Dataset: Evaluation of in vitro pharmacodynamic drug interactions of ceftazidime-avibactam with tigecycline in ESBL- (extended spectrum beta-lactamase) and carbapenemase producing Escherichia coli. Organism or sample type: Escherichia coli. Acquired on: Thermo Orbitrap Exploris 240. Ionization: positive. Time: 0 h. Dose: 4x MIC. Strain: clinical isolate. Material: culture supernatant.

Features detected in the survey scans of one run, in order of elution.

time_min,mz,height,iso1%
15.22,166.086,4.6e6,-
15.22,555.288,7.7e5,55
15.22,290.146,7.0e5,-
15.23,120.065,2.6e6,-
15.25,86.096,4.3e6,-
15.25,194.649,1.5e6,14
15.26,732.352,9.5e5,73
15.28,72.081,2.6e6,-
15.28,488.571,7.9e5,73
15.29,473.344,1.4e6,22
15.29,106.050,1.2e6,-
15.31,146.129,2.5e6,6
15.37,262.151,1.0e6,12
15.37,494.246,9.2e5,46
15.37,499.754,7.0e5,46
15.37,489.339,6.8e5,27
15.39,147.113,4.5e6,-
15.39,517.334,2.2e6,28
15.39,259.171,5.7e5,24
15.40,72.081,2.6e6,-
15.42,383.240,1.9e6,19
15.42,433.229,1.3e6,21
15.42,436.714,1.1e6,32
15.43,130.086,1.7e6,-
15.43,555.263,6.8e5,-
15.45,234.145,3.6e6,9
15.46,86.096,4.2e6,-
15.48,130.086,1.8e6,-
15.48,555.598,6.0e5,11
15.51,558.275,5.7e5,57
15.52,703.018,7.2e5,112
15.54,462.256,1.9e6,44
15.56,166.086,4.6e6,-
15.56,90.055,2.8e6,-
15.56,273.048,1.5e6,7
15.56,208.652,7.0e5,21
15.57,215.648,1.6e6,19
15.57,416.297,1.0e6,21
15.57,381.224,9.6e5,22
15.59,86.096,4.4e6,-
15.59,74.060,8.6e5,-
15.60,118.086,3.6e6,-
15.62,547.290,9.2e5,47
15.65,86.096,4.5e6,-
15.66,618.806,9.2e5,54
15.66,293.135,6.9e5,14
15.68,72.081,2.6e6,-
15.68,120.065,2.4e6,-
15.69,70.065,3.2e6,-
15.69,90.055,3.1e6,-
15.69,704.849,7.4e5,57
15.69,186.637,6.9e5,-
15.71,582.298,4.4e6,56
15.71,106.050,1.0e6,-
15.74,186.136,4.8e6,18
15.74,84.081,7.0e5,-
15.76,120.065,2.5e6,-
15.77,74.060,9.1e5,-
15.79,402.282,2.4e6,17
15.79,201.645,1.2e6,22
15.83,70.065,3.4e6,-
15.83,90.055,2.8e6,-
15.90,86.096,4.2e6,-
15.91,74.060,9.2e5,-
15.93,526.298,4.5e6,27
15.93,166.086,4.4e6,-
15.93,442.193,1.0e6,18
15.94,263.653,9.9e5,29
15.94,271.661,6.2e5,30
15.96,90.055,2.7e6,-
15.97,179.128,5.7e6,18
15.97,72.081,2.6e6,-
15.97,246.181,1.7e6,12
15.97,375.273,1.4e6,-
15.97,106.050,1.2e6,-
15.99,381.224,2.3e6,18
16.00,147.113,3.7e6,-
16.00,84.081,7.2e5,-
16.02,191.116,6.2e5,24
16.02,225.144,5.9e5,-
16.05,517.334,6.9e6,27
16.10,90.055,2.7e6,-
16.10,120.065,2.6e6,-
16.11,166.086,4.4e6,-
16.13,234.061,5.7e6,8
16.13,146.045,2.0e6,5
16.13,216.050,1.5e6,8
16.13,192.086,9.9e5,9
16.14,72.081,2.5e6,-
16.16,118.086,3.7e6,-
16.17,402.282,4.4e6,18
16.17,86.096,4.1e6,-
16.17,201.645,3.5e6,19
16.17,147.113,3.2e6,-
16.19,284.171,1.4e6,10
16.22,74.060,9.0e5,-
16.23,90.055,2.5e6,-
16.25,166.086,4.2e6,-
16.25,461.308,7.2e5,27
16.28,674.838,8.9e5,69
16.30,369.126,1.0e6,13
16.31,72.081,2.4e6,-
16.33,147.113,3.1e6,-
16.33,90.055,2.6e6,-
16.33,309.172,9.1e5,22
16.36,433.229,1.3e6,19
16.36,388.292,8.9e5,23
16.36,156.592,7.5e5,-
16.39,166.086,4.6e6,-
16.39,229.148,6.9e5,22
16.39,84.081,6.2e5,-
16.42,312.177,4.2e6,13
16.42,156.592,1.2e6,12
16.43,166.086,4.4e6,-
16.43,86.096,4.3e6,-
16.43,118.086,3.5e6,-
16.43,70.065,3.3e6,-
16.43,173.134,6.1e5,17
16.48,118.086,3.6e6,-
16.48,72.081,2.6e6,-
16.48,117.074,1.2e6,-
16.50,147.113,2.9e6,-
16.53,447.235,3.5e6,20
16.56,86.096,4.2e6,-
16.56,90.055,2.4e6,-
16.56,106.050,1.0e6,-
16.56,438.271,9.2e5,25
16.57,374.276,4.2e6,19
16.60,90.055,2.7e6,-
16.60,120.065,2.4e6,-
16.60,266.161,1.3e6,14
16.60,285.169,7.8e5,9
16.62,166.086,4.5e6,-
16.62,70.065,3.0e6,-
16.62,72.081,2.6e6,-
16.63,413.214,1.9e6,15
16.63,207.111,6.5e5,20
16.70,152.036,2.1e6,10
16.71,110.009,4.4e6,12
16.71,265.015,2.2e6,21
16.71,241.999,1.8e6,24
16.71,128.019,1.6e6,13
16.71,223.989,1.5e6,22
16.71,169.046,1.5e6,6
16.73,123.040,1.2e6,15
16.77,90.055,2.2e6,-
16.88,106.050,9.8e5,-
16.91,72.081,2.2e6,-
16.93,118.086,3.3e6,-
16.93,70.065,2.9e6,-
16.93,150.058,2.5e6,-
16.96,413.225,1.8e6,16
16.98,683.823,8.2e5,-
16.99,130.086,1.4e6,-
17.01,118.086,3.3e6,-
17.01,284.160,8.6e5,12
17.01,74.060,8.4e5,-
17.02,156.076,4.0e6,6
17.02,90.055,2.8e6,-
17.02,322.127,6.5e5,-
17.04,285.169,2.1e6,12
17.04,266.161,1.6e6,13
17.04,684.325,6.5e5,46
17.05,306.153,1.2e6,17
17.05,567.335,7.8e5,26
17.05,84.081,6.5e5,-
17.07,86.096,4.1e6,-
17.07,90.055,2.6e6,-
17.07,72.081,2.5e6,-
17.08,120.065,2.1e6,-
17.11,132.065,8.8e5,-
17.15,70.065,3.1e6,-
17.15,90.055,2.6e6,-
17.15,147.113,2.6e6,-
17.15,130.086,1.4e6,-
17.15,106.050,9.0e5,-
17.15,74.060,8.0e5,-
17.15,100.076,7.8e5,-
17.16,120.065,2.2e6,-
17.21,491.787,1.1e6,48
17.24,166.086,4.4e6,-
17.25,86.096,4.0e6,-
17.27,147.113,2.4e6,-
17.27,120.065,2.2e6,-
17.28,72.081,2.3e6,-
17.33,166.086,4.2e6,-
17.38,147.113,2.6e6,-
17.38,120.065,2.2e6,-
17.38,74.060,8.2e5,-
17.39,90.055,2.6e6,-
17.39,404.250,1.5e6,22
17.44,106.050,9.1e5,-
17.47,166.086,4.5e6,-
17.47,86.096,4.2e6,-
17.47,70.065,3.1e6,-
17.47,72.081,2.4e6,-
17.47,104.070,1.6e6,-
17.48,120.065,2.3e6,-
17.50,376.255,8.5e5,-
17.53,438.270,2.2e6,26
17.53,74.060,8.3e5,-
17.55,90.055,2.8e6,-
17.55,219.639,8.7e5,26
17.56,104.070,1.5e6,-
17.58,147.113,2.2e6,-
17.58,132.065,8.4e5,-
17.61,86.096,3.9e6,-
17.61,74.060,8.6e5,5
17.62,72.081,2.4e6,-
17.65,72.081,2.4e6,-
17.67,70.065,2.9e6,-
17.67,120.065,2.4e6,-
17.67,104.070,1.5e6,-
17.70,166.086,4.4e6,-
17.70,100.075,7.6e5,-
17.72,106.050,9.9e5,-
17.73,90.055,2.8e6,-
17.79,74.060,7.7e5,-
17.81,130.086,1.0e6,-
17.84,72.081,2.3e6,-
17.87,72.081,2.3e6,-
17.90,118.086,3.4e6,-
17.90,120.065,2.5e6,-
17.90,100.075,7.3e5,-
17.92,130.086,1.1e6,-
17.92,74.060,7.7e5,-
17.93,166.086,4.4e6,-
17.93,90.055,2.8e6,-
17.93,150.058,2.6e6,-
17.95,72.081,2.3e6,-
17.96,86.096,3.7e6,-
17.99,106.050,1.0e6,-
18.01,118.086,3.3e6,-
18.01,104.070,1.5e6,-
18.01,130.086,9.8e5,-
18.02,118.086,3.1e6,-
18.04,74.060,8.2e5,-
18.07,133.031,5.8e5,-
18.08,90.055,3.0e6,-
18.08,70.065,2.9e6,-
18.08,72.081,2.2e6,-
18.12,74.060,7.3e5,-
18.13,132.065,8.5e5,-
18.21,118.086,3.2e6,-
18.21,90.055,2.9e6,-
18.21,106.050,1.0e6,-
18.21,130.086,9.5e5,-
18.21,102.055,6.6e5,-
18.24,132.065,9.1e5,-
18.25,132.102,6.9e6,-
18.25,72.081,2.1e6,-
18.27,120.065,2.5e6,-
18.27,74.060,8.3e5,-
18.35,147.113,1.5e6,-
18.36,132.102,7.0e6,-
18.36,104.070,1.5e6,-
18.36,106.050,1.0e6,-
18.38,147.113,1.5e6,-
18.38,74.060,7.8e5,-
18.39,90.055,3.0e6,-
18.39,130.086,9.5e5,-
18.43,166.086,4.6e6,-
18.43,118.086,3.1e6,-
18.49,106.050,1.1e6,-
18.52,133.032,5.9e5,-
18.53,132.102,6.9e6,-
18.53,86.096,3.6e6,-
18.53,118.086,3.1e6,-
18.55,72.081,2.0e6,-
18.55,147.113,1.3e6,-
18.55,130.086,8.9e5,-
18.58,86.096,3.2e6,-
18.60,132.102,6.8e6,-
18.60,118.086,3.2e6,-
18.60,72.081,2.1e6,-
18.64,106.050,1.0e6,-
18.67,70.065,3.0e6,-
18.67,74.060,8.0e5,-
18.69,118.086,2.9e6,-
18.69,72.081,2.0e6,-
18.69,132.065,1.0e6,-
18.69,130.086,9.2e5,-
18.69,60.044,6.3e5,-
18.73,147.113,1.2e6,-
18.76,118.086,3.0e6,-
18.76,120.065,2.6e6,-
18.76,104.070,1.3e6,-
18.76,106.050,1.1e6,-
18.79,100.076,6.5e5,-
18.81,150.058,2.6e6,-
18.81,106.050,1.0e6,-
18.84,90.055,2.5e6,-
18.84,102.055,6.5e5,-
18.86,147.113,1.2e6,-
18.86,76.039,7.1e5,-
18.87,132.065,1.1e6,-
18.89,86.096,3.2e6,-
18.92,166.086,4.6e6,-
18.92,60.044,6.6e5,-
18.93,90.055,2.8e6,-
18.93,120.065,2.6e6,-
18.93,72.081,1.9e6,-
18.96,90.055,2.6e6,-
18.96,132.065,1.2e6,-
19.00,147.113,1.2e6,-
19.00,102.055,6.3e5,-
19.01,130.050,6.5e5,-
19.03,132.102,6.4e6,-
19.03,120.065,2.5e6,-
19.04,72.081,2.0e6,-
19.04,60.044,7.2e5,-
19.06,132.065,1.1e6,-
19.07,147.113,1.2e6,-
19.10,118.086,2.9e6,-
19.12,90.055,2.8e6,-
19.15,74.060,7.8e5,6
19.15,60.044,7.7e5,-
19.16,72.081,2.0e6,-
19.16,104.070,1.3e6,-
19.20,86.096,3.3e6,-
19.21,90.055,2.7e6,-
19.21,120.065,2.5e6,-
19.23,150.058,2.5e6,-
19.24,166.086,4.4e6,-
19.27,86.096,2.9e6,-
19.29,132.102,6.5e6,-
19.29,147.113,1.1e6,-
19.32,120.065,2.6e6,-
19.32,104.070,1.2e6,-
19.32,74.060,7.8e5,-
19.35,90.055,2.7e6,-
19.37,118.086,2.9e6,-
19.37,132.065,1.4e6,-
19.37,106.050,1.1e6,-
19.38,147.113,1.1e6,-
19.41,106.050,1.1e6,-
19.43,147.113,1.1e6,-
19.44,106.050,1.0e6,-
19.47,132.102,6.1e6,-
19.47,90.055,2.6e6,-
19.47,104.070,1.2e6,-
19.49,106.050,1.1e6,-
19.57,86.096,3.1e6,-
19.57,120.065,2.5e6,-
19.58,132.065,1.3e6,-
19.63,132.102,6.1e6,-
19.63,118.086,2.7e6,-
19.63,106.050,1.1e6,-
19.64,104.070,1.2e6,-
19.64,102.055,6.5e5,-
19.66,106.050,1.0e6,-
19.69,72.081,1.9e6,-
19.69,74.060,7.8e5,-
19.70,132.102,5.8e6,-
19.70,90.055,2.7e6,-
19.77,60.044,8.0e5,-
19.81,90.055,2.5e6,-
19.81,72.081,1.8e6,-
19.81,76.039,6.5e5,-
19.83,60.044,9.3e5,-
19.84,106.050,1.0e6,-
19.86,118.086,2.7e6,-
19.86,120.065,2.4e6,-
19.89,132.065,1.4e6,-
19.92,90.055,2.6e6,-
19.94,120.065,2.4e6,-
19.97,100.076,5.9e5,-
